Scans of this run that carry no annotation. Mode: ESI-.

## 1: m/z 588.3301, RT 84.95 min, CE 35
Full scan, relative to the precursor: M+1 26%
-----
• (529.2239,999)
• (530.3161,391)
-----

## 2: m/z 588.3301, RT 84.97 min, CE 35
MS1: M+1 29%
-----
• (528.2628,999)
-----

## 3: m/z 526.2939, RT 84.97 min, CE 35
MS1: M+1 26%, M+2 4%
-----
• (329.3073,999)
• (285.2578,361)
• (466.4686,82)
• (196.0608,40)
-----

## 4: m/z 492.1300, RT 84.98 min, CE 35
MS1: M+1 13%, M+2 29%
-----
• (456.2906,999)
• (454.2249,489)
• (455.2929,239)
-----

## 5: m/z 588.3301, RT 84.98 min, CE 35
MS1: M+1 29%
-----
• (529.2520,999)
• (530.4353,319)
-----

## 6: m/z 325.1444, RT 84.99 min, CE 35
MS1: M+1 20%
-----
• (310.1298,999)
• (307.3457,52)
-----

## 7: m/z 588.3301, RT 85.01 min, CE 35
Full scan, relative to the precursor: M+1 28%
-----
• (528.3097,999)
-----

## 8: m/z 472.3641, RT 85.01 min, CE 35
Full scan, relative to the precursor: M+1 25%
-----
• (283.3164,999)
• (436.3175,422)
• (434.3748,251)
• (435.4110,108)
• (426.3014,103)
• (454.2174,103)
• (458.2818,100)
• (425.3214,95)
• (428.2921,85)
• (329.1212,73)
• (457.5617,68)
• (455.2324,65)
• (267.0506,50)
• (326.2244,42)
-----

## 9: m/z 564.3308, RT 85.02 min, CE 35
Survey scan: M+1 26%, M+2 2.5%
-----
• (504.3116,999)
-----

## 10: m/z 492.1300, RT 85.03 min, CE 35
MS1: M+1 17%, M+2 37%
-----
• (456.2574,999)
• (454.2102,467)
• (455.3537,220)
-----

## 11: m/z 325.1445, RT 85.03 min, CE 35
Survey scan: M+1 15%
-----
• (310.1563,999)
-----

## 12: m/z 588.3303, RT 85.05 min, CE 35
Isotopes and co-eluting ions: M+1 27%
-----
• (528.3356,999)
• (529.4333,66)
-----

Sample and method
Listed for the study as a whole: food metagenome, blank sample
Acquired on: LTQ-FT (Thermo Fisher Scientific)
Run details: food: Pork sausage Vienna; organism: food metagenome
Study: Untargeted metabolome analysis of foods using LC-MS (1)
